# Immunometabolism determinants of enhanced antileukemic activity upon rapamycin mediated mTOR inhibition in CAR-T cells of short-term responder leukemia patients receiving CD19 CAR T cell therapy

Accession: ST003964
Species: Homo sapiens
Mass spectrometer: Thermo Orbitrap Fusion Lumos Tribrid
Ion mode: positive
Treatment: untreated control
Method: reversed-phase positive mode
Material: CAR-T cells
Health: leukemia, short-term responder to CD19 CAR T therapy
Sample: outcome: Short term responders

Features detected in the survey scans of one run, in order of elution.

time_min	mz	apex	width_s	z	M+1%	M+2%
15.90	488.2859	5.5e5	3	-	-	-
15.90	366.2122	4.9e5	11	-	-	-
15.91	285.1696	1.0e6	90	-	-	-
15.91	279.2318	8.7e5	15	-	-	-
15.91	286.2015	7.0e5	31	-	-	-
15.91	497.2357	6.7e5	6	-	-	-
15.91	313.2374	6.5e5	9	-	-	-
15.91	1223.3386	6.4e5	5	-	-	-
15.91	342.2274	5.7e5	14	-	-	-
15.91	356.2068	5.6e5	10	-	-	-
15.91	852.2495	5.4e5	4	-	-	-
15.91	243.1228	5.1e5	4	-	-	-
15.92	288.1808	1.6e6	103	-	-	-
15.92	358.2587	7.4e5	21	-	-	-
15.92	766.5372	6.0e5	9	-	-	-
15.92	488.3220	5.4e5	3	-	-	-
15.92	384.3471	5.1e5	6	-	-	-
15.92	504.2805	4.8e5	3	-	-	-
15.92	170.1539	4.7e5	7	-	-	-
15.93	122.1005	1.7e6	19	-	-	-
15.93	165.0910	1.7e6	131	-	-	-
15.93	374.2173	1.6e6	108	-	-	-
15.93	929.2658	1.2e6	10	-	-	-
15.93	122.1011	1.2e6	13	-	-	-
15.93	512.4316	7.1e5	9	-	-	-
15.93	386.2171	5.9e5	6	-	-	-
15.93	170.1175	5.1e5	3	-	-	-
15.94	353.2335	1.0e6	113	-	-	-
15.94	952.3005	9.7e5	12	1	85	90
15.94	474.3062	9.0e5	39	-	-	-
15.94	460.2703	8.8e5	5	-	-	-
15.94	391.3571	8.7e5	24	-	-	-
15.94	225.1123	8.5e5	117	-	-	-
15.94	124.1030	6.1e5	13	-	-	-
15.94	342.3002	5.1e5	8	-	-	-
15.95	105.9536	1.2e6	18	-	-	-
15.95	454.4256	9.8e5	14	-	-	-
15.95	504.3179	8.4e5	53	-	-	-
15.95	477.4664	7.5e5	10	-	-	-
15.95	435.3832	6.2e5	4	-	-	-
15.95	177.0911	5.4e5	13	-	-	-
15.95	335.2217	5.2e5	5	-	-	-
15.95	449.2926	4.9e5	9	-	-	-
15.96	165.1134	1.2e6	7	-	-	-
15.96	475.3766	7.7e5	9	-	-	-
15.96	428.3371	5.0e5	7	-	-	-
15.97	438.2699	1.7e6	80	-	-	-
15.97	449.3989	8.9e5	20	-	-	-
15.97	732.2246	8.1e5	3	-	-	-
15.97	248.0589	7.1e5	10	-	-	-
15.97	524.4675	6.9e5	4	-	-	-
15.97	525.3047	6.4e5	4	-	-	-
15.97	515.2465	6.1e5	8	-	-	-
15.97	376.2694	5.8e5	15	-	-	-
15.97	225.1487	5.5e5	7	-	-	-
15.97	272.1857	5.2e5	29	-	-	-
15.97	414.2488	4.8e5	4	-	-	-
15.98	506.2959	8.9e5	69	-	-	-
15.98	450.3063	8.4e5	62	-	-	-
15.98	328.2119	8.3e5	55	-	-	-
15.98	383.2431	7.4e5	34	-	-	-
15.98	161.1325	6.5e5	46	-	-	-
15.98	488.3583	4.4e5	4	-	-	-
15.99	366.2486	1.0e6	54	-	-	-
15.99	482.2961	9.9e5	55	-	-	-
15.99	125.0902	8.9e5	6	-	-	-
15.99	510.2909	8.5e5	40	-	-	-
15.99	399.2375	7.9e5	48	-	-	-
15.99	467.3019	6.6e5	11	-	-	-
15.99	283.1156	5.7e5	4	-	-	-
15.99	559.3093	5.6e5	4	-	-	-
16.00	478.3010	1.4e6	72	-	-	-
16.00	410.2751	1.4e6	53	-	-	-
16.00	388.2330	1.4e6	75	-	-	-
16.00	462.3064	1.3e6	66	-	-	-
16.00	476.2856	1.3e6	69	-	-	-
16.00	396.2228	1.2e6	68	-	-	-
16.00	382.2436	1.2e6	62	-	-	-
16.00	466.2646	1.2e6	70	-	-	-
16.00	344.2067	1.1e6	73	-	-	-
16.00	314.1964	8.9e5	51	-	-	-
16.00	359.1682	7.7e5	7	-	-	-
16.00	214.2529	7.7e5	83	-	-	-
16.00	194.1539	7.6e5	43	-	-	-
16.00	421.2617	7.4e5	47	-	-	-
16.00	279.1205	7.3e5	9	-	-	-
16.00	449.3613	7.1e5	11	-	-	-
16.00	407.2433	7.0e5	4	-	-	-
16.00	400.2694	6.7e5	29	-	-	-
16.00	439.1942	6.6e5	10	-	-	-
16.00	787.6045	6.5e5	4	-	-	-
16.00	499.2888	6.3e5	13	-	-	-
16.00	784.5822	6.2e5	13	-	-	-
16.00	411.2374	6.1e5	6	-	-	-
16.00	393.1888	5.7e5	4	-	-	-
16.00	431.3504	5.7e5	7	-	-	-
16.00	457.2045	5.6e5	6	-	-	-
16.00	489.2307	4.6e5	4	-	-	-
16.01	348.2381	1.8e6	69	-	-	-
16.01	300.1808	1.3e6	40	-	-	-
16.01	217.1048	1.2e6	16	-	-	-
16.01	330.1912	1.1e6	72	-	-	-
16.01	290.1965	1.1e6	48	-	-	-
16.01	853.2325	6.7e5	2	-	-	-
16.01	395.1680	5.6e5	7	-	-	-
16.01	685.4362	5.1e5	4	-	-	-
16.01	528.4259	4.9e5	7	-	-	-
16.02	253.1430	1.6e6	116	-	-	-
16.02	422.2387	9.3e5	73	-	-	-
16.02	221.1538	7.5e5	17	-	-	-
16.02	536.3431	7.5e5	12	-	-	-
16.02	312.1503	6.7e5	6	-	-	-
16.02	371.1679	6.6e5	7	-	-	-
16.02	416.2283	6.0e5	7	-	-	-
16.02	555.3148	4.9e5	7	-	-	-
16.02	368.2278	4.6e5	6	-	-	-
16.02	292.1758	1.2e6	49	-	-	-
16.02	125.0960	1.1e6	140	-	-	-
16.02	418.2801	1.0e6	65	-	-	-
16.02	569.2927	6.7e5	5	-	-	-
16.02	446.3113	6.6e5	25	-	-	-
16.02	524.3066	5.1e5	7	-	-	-
16.02	158.1539	5.1e5	3	-	-	-
16.02	406.2075	4.5e5	6	-	-	-
16.03	237.1487	1.5e6	136	-	-	-
16.03	111.0440	5.9e5	2	-	-	-
16.04	155.1066	1.8e6	130	-	-	-
16.04	163.1117	1.1e6	114	-	-	-
16.04	542.4780	1.0e6	13	-	-	-
16.04	151.0866	1.0e6	85	-	-	-
16.04	654.3326	9.5e5	2	-	-	-
16.04	637.3058	7.7e5	2	-	-	-
16.04	518.3340	7.1e5	17	-	-	-
16.04	239.1490	6.6e5	25	-	-	-
16.04	528.4984	6.2e5	21	-	-	-
16.04	438.3791	5.8e5	10	-	-	-
16.04	444.2596	5.6e5	8	-	-	-
16.04	495.2987	5.1e5	5	-	-	-
16.05	415.3421	1.8e6	5	-	-	-
16.05	384.3473	6.3e5	4	-	-	-
16.05	359.2063	5.9e5	5	-	-	-
16.05	451.3803	5.1e5	2	-	-	-
16.05	452.2852	4.6e5	5	-	-	-
16.06	450.3790	8.6e5	5	-	-	-
16.06	287.1486	6.2e5	10	-	-	-
16.06	169.1223	6.1e5	15	-	-	-
16.06	243.1228	5.9e5	10	-	-	-
16.06	524.4680	5.8e5	6	-	-	-
16.06	372.2743	5.0e5	7	-	-	-
16.06	229.1434	4.9e5	4	-	-	-
16.06	411.2751	4.8e5	6	-	-	-
16.06	430.3168	4.6e5	7	-	-	-
16.06	354.2852	4.6e5	10	-	-	-
16.07	136.1121	1.8e6	85	-	-	-
16.07	283.1538	1.7e6	136	-	-	-
16.07	193.1223	1.6e6	158	-	-	-
16.07	124.0756	1.5e6	99	-	-	-
16.07	463.4147	9.0e5	35	-	-	-
16.07	347.2256	6.6e5	12	-	-	-
16.07	341.3050	6.5e5	4	-	-	-
16.07	279.1205	6.2e5	9	-	-	-
16.07	166.0862	5.6e5	4	-	-	-
16.07	503.4084	5.6e5	8	-	-	-
16.07	297.2063	5.1e5	4	-	-	-
16.08	378.2122	1.7e6	95	-	-	-
16.08	113.0596	1.4e6	100	-	-	-
16.08	402.2488	1.3e6	71	-	-	-
16.08	177.1275	1.3e6	143	-	-	-
16.08	454.2648	1.3e6	86	-	-	-
16.08	304.2121	1.1e6	52	-	-	-
16.08	157.0859	1.0e6	89	-	-	-
16.08	149.1325	6.9e5	16	-	-	-
16.08	315.1803	6.2e5	9	-	-	-
16.08	492.3168	6.1e5	26	-	-	-
16.08	376.2693	5.8e5	8	-	-	-
16.08	468.2805	5.5e5	5	-	-	-
16.08	766.5378	4.8e5	6	-	-	-
16.08	437.2555	4.6e5	4	-	-	-
16.09	418.2438	1.5e6	93	-	-	-
16.09	360.2017	1.4e6	70	-	-	-
16.09	255.1955	9.6e5	86	-	-	-
16.09	185.1173	5.8e5	4	-	-	-
16.09	346.2588	5.5e5	16	-	-	-
16.10	147.1168	7.7e5	15	-	-	-
16.10	319.1947	6.0e5	14	-	-	-
16.10	446.2393	5.8e5	6	-	-	-
16.10	284.1858	5.6e5	10	-	-	-
16.10	810.6004	5.3e5	8	-	-	-
16.10	519.4029	5.3e5	7	-	-	-
16.10	415.2325	4.0e5	7	-	-	-
16.11	121.0886	1.8e6	98	-	-	-
16.11	421.3679	1.3e6	8	-	-	-
16.11	471.1051	1.1e6	4	-	-	-
16.11	135.1168	1.1e6	102	-	-	-
16.11	510.4881	1.0e6	11	-	-	-
16.11	339.2166	6.1e5	17	-	-	-
16.11	484.4357	5.4e5	5	-	-	-
16.12	332.2432	9.0e5	55	-	-	-
16.12	205.1223	8.0e5	70	-	-	-
16.12	257.1384	7.7e5	87	-	-	-
16.12	496.4369	6.9e5	7	-	-	-
16.12	474.2696	6.7e5	21	-	-	-
16.12	170.1175	5.9e5	11	-	-	-
16.12	496.3119	5.8e5	10	-	-	-
16.12	400.2333	5.7e5	6	-	-	-
16.13	409.1836	1.2e6	5	-	-	-
16.13	223.1330	1.1e6	43	-	-	-
16.13	265.1430	1.0e6	111	-	-	-
16.13	452.2492	9.6e5	109	-	-	-
16.13	610.1840	8.6e5	14	-	-	-
16.13	480.2804	8.3e5	71	-	-	-
16.13	276.1806	7.2e5	60	-	-	-
16.13	512.3065	6.7e5	21	-	-	-
16.13	411.2375	6.0e5	4	-	-	-
16.13	527.2463	5.8e5	8	-	-	-
16.13	594.5819	5.1e5	3	-	-	-
16.13	387.2375	5.1e5	4	-	-	-
16.14	365.2350	9.8e5	35	-	-	-
16.14	490.3012	9.0e5	87	-	-	-
16.14	514.4466	7.5e5	16	-	-	-
16.14	301.1647	7.0e5	13	-	-	-
16.14	500.4311	6.9e5	10	-	-	-
16.14	777.2325	6.3e5	10	-	-	-
16.14	1001.2841	6.1e5	5	-	-	-
16.14	191.1067	6.0e5	13	-	-	-
16.14	279.2318	5.8e5	5	-	-	-
16.14	138.0994	4.7e5	9	-	-	-
16.14	276.1441	4.6e5	11	-	-	-
16.15	322.1862	1.7e6	83	-	-	-
16.15	304.1757	1.6e6	105	-	-	-
16.15	181.1224	1.4e6	118	-	-	-
16.15	390.2123	1.2e6	42	-	-	-
16.15	437.4354	1.0e6	18	-	-	-
16.15	171.1492	6.0e5	19	-	-	-
16.15	733.5198	5.7e5	6	-	-	-
16.15	852.2496	5.7e5	9	-	-	-
16.15	570.5459	4.7e5	5	-	-	-
16.16	223.1694	7.3e5	6	-	-	-
16.16	289.1649	6.8e5	13	-	-	-
16.16	391.2499	5.5e5	5	-	-	-
16.16	568.3330	4.1e5	4	-	-	-
16.17	405.3728	1.4e6	7	-	-	-
16.17	152.1070	8.7e5	102	-	-	-
16.17	681.4844	8.2e5	21	-	-	-
16.17	445.3657	7.5e5	11	-	-	-
16.17	489.2306	4.6e5	4	-	-	-
16.18	272.1494	1.5e6	105	-	-	-
16.18	316.1756	1.2e6	64	-	-	-
16.18	534.3274	7.6e5	62	-	-	-
16.18	313.2010	5.8e5	6	-	-	-
16.18	248.1700	5.8e5	8	-	-	-
16.18	265.1797	5.3e5	4	-	-	-
16.18	271.1903	5.2e5	11	-	-	-
16.18	288.2172	5.0e5	7	-	-	-
16.18	414.2487	5.0e5	6	-	-	-
16.18	154.0862	4.9e5	4	-	-	-
16.18	552.3378	4.1e5	4	-	-	-
16.19	689.4924	1.7e6	5	2	63	-
16.19	711.5055	8.0e5	6	2	128	-
16.19	587.3052	5.4e5	8	-	-	-
16.19	177.0911	4.7e5	4	-	-	-
16.19	265.2164	4.2e5	4	-	-	-
16.20	363.2199	6.3e5	9	-	-	-
16.20	372.2745	5.8e5	4	-	-	-
16.20	508.3119	4.7e5	4	-	-	-
16.21	320.1705	8.8e5	104	-	-	-
16.21	219.1381	8.3e5	114	-	-	-
16.21	376.1966	7.9e5	11	-	-	-
16.21	766.5379	5.9e5	5	-	-	-
16.21	161.0961	5.6e5	20	-	-	-
16.21	203.1431	4.8e5	4	-	-	-
16.21	165.1274	4.4e5	4	-	-	-
16.22	122.1007	1.3e6	19	-	-	-
16.22	262.1650	8.7e5	114	-	-	-
16.22	237.1110	5.8e5	7	-	-	-
16.22	519.4414	4.8e5	6	-	-	-
16.23	286.1650	8.8e5	92	-	-	-
16.23	598.5042	6.1e5	9	-	-	-
16.23	458.2753	5.2e5	5	-	-	-
16.23	400.2328	4.7e5	6	-	-	-
16.23	221.1539	4.4e5	4	-	-	-
16.23	411.2752	4.2e5	4	-	-	-
16.25	165.1134	8.9e5	7	-	-	-
16.26	471.2572	5.8e5	8	-	-	-
16.26	438.3792	5.5e5	6	-	-	-
16.26	393.2653	5.1e5	7	-	-	-
16.26	488.3216	5.0e5	6	-	-	-
16.27	851.2516	7.0e5	8	-	-	-
16.27	321.1679	6.4e5	4	-	-	-
16.27	547.4341	6.0e5	4	-	-	-
16.28	430.2438	8.5e5	20	-	-	-
16.28	520.3120	6.1e5	6	-	-	-
16.29	122.1018	1.1e6	19	-	-	-
16.30	147.9837	1.5e6	8	-	-	-
16.30	552.5354	9.7e5	9	-	-	-
16.30	123.0935	6.5e5	21	-	-	-
16.30	465.2097	5.5e5	6	-	-	-
16.31	513.8887	1.1e6	5	-	-	-
16.31	257.1383	6.5e5	14	-	-	-
16.31	522.2912	5.0e5	14	-	-	-
16.31	145.1699	4.5e5	3	-	-	-
16.32	379.2103	8.1e5	3	-	-	-
16.32	421.2201	7.4e5	17	-	-	-
16.32	415.2317	6.4e5	10	-	-	-
16.32	437.2540	6.1e5	14	-	-	-
16.32	561.4489	6.0e5	11	-	-	-
16.32	559.4336	5.5e5	11	-	-	-
16.32	286.2016	5.2e5	5	-	-	-
16.32	511.2891	5.2e5	6	-	-	-
16.33	147.1168	7.3e5	5	-	-	-
16.33	349.1623	6.2e5	8	-	-	-
16.34	171.1015	1.0e6	157	-	-	-
16.34	249.1485	8.9e5	88	-	-	-
16.34	335.1466	6.3e5	6	-	-	-
16.34	427.2687	6.0e5	14	-	-	-
16.34	527.2828	5.3e5	7	-	-	-
16.35	413.1784	1.6e6	6	-	-	-
16.35	495.2567	1.5e6	5	-	-	-
16.35	417.2098	1.4e6	35	-	-	-
16.35	491.3735	1.3e6	7	-	-	-
16.35	429.2098	1.1e6	12	-	-	-
16.35	329.1953	1.0e6	100	-	-	-
16.35	547.2723	9.8e5	7	-	-	-
16.35	475.2512	9.7e5	37	-	-	-
16.35	685.4359	8.3e5	10	-	-	-
16.35	488.2857	7.7e5	6	-	-	-
16.35	491.2460	7.5e5	5	-	-	-
16.35	615.3351	7.4e5	7	-	-	-
16.35	304.2120	7.3e5	21	-	-	-
16.35	362.2536	7.1e5	11	-	-	-
16.35	591.2984	7.1e5	7	-	-	-
16.35	451.2690	7.0e5	12	-	-	-
16.35	465.2840	6.9e5	7	-	-	-
16.35	431.1887	6.5e5	11	-	-	-
16.35	419.1889	6.4e5	9	-	-	-
16.35	527.2463	6.3e5	7	-	-	-
16.35	475.2146	6.1e5	12	-	-	-
16.35	509.2353	5.6e5	6	-	-	-
16.35	404.1969	5.5e5	5	-	-	-
16.35	469.2785	5.3e5	6	-	-	-
16.35	492.3171	5.3e5	7	-	-	-
16.35	123.1023	5.1e5	5	-	-	-
16.36	485.2357	1.0e6	39	-	-	-
16.36	469.2041	9.9e5	33	-	-	-
16.36	587.3041	8.0e5	11	-	-	-
16.36	455.2632	7.2e5	14	-	-	-
16.36	181.0861	6.5e5	9	-	-	-
16.36	479.2619	6.3e5	12	-	-	-
16.36	663.4194	5.7e5	3	-	-	-
16.36	543.2778	5.4e5	11	-	-	-
16.37	611.1681	1.7e6	4	1	62	-
16.37	593.1579	1.6e6	5	1	61	-
16.37	299.0619	1.4e6	5	-	-	-
16.37	308.0259	1.2e6	3	-	-	-
16.37	577.1261	1.2e6	4	-	-	-
16.37	297.0827	9.4e5	3	-	-	-
16.37	322.0778	8.6e5	3	-	-	-
16.37	483.2200	6.8e5	7	-	-	-
16.37	122.0911	6.6e5	4	-	-	-
16.37	545.2564	5.3e5	5	-	-	-
16.37	335.2202	5.2e5	8	-	-	-
16.37	111.0440	4.7e5	7	-	-	-
16.38	281.0509	8.5e5	3	-	-	-
16.39	465.2462	9.4e5	44	-	-	-
16.39	521.5285	6.3e5	6	-	-	-
16.39	221.1539	6.3e5	9	-	-	-
16.39	291.1207	6.2e5	6	-	-	-
16.39	339.2892	5.2e5	8	-	-	-
16.40	301.1645	8.0e5	6	-	-	-
16.41	496.5084	6.2e5	4	-	-	-
16.41	379.2099	5.9e5	4	-	-	-
16.41	532.3120	5.1e5	7	-	-	-
16.42	393.2271	7.1e5	24	-	-	-
16.42	790.5376	7.0e5	18	-	-	-
16.42	209.1537	5.7e5	8	-	-	-
16.42	318.2275	5.5e5	7	-	-	-
16.42	398.1869	5.4e5	5	-	-	-
16.42	161.0960	5.2e5	4	-	-	-
16.42	372.2378	4.7e5	4	-	-	-
16.43	778.2285	8.3e5	10	-	-	-
16.43	171.1492	6.5e5	12	-	-	-
16.44	122.0912	7.7e5	16	-	-	-
16.44	527.2827	7.3e5	6	-	-	-
16.44	518.2646	5.0e5	4	-	-	-
16.44	243.1227	4.4e5	5	-	-	-
16.45	498.4515	1.4e6	7	-	-	-
16.45	466.3010	6.7e5	10	-	-	-
16.45	344.2429	5.9e5	9	-	-	-
16.45	328.2116	4.9e5	5	-	-	-
16.45	166.0863	4.5e5	4	-	-	-
16.46	433.4036	7.9e5	4	-	-	-
16.46	376.1963	7.5e5	13	-	-	-
16.46	205.1223	7.4e5	7	-	-	-
16.47	239.1278	1.2e6	103	-	-	-
16.47	599.3404	7.4e5	13	-	-	-
16.47	383.2430	6.7e5	8	-	-	-
16.47	149.1325	5.6e5	8	-	-	-
16.47	513.2307	5.3e5	3	-	-	-
16.47	353.3415	4.7e5	3	-	-	-
16.47	235.1695	4.6e5	8	-	-	-
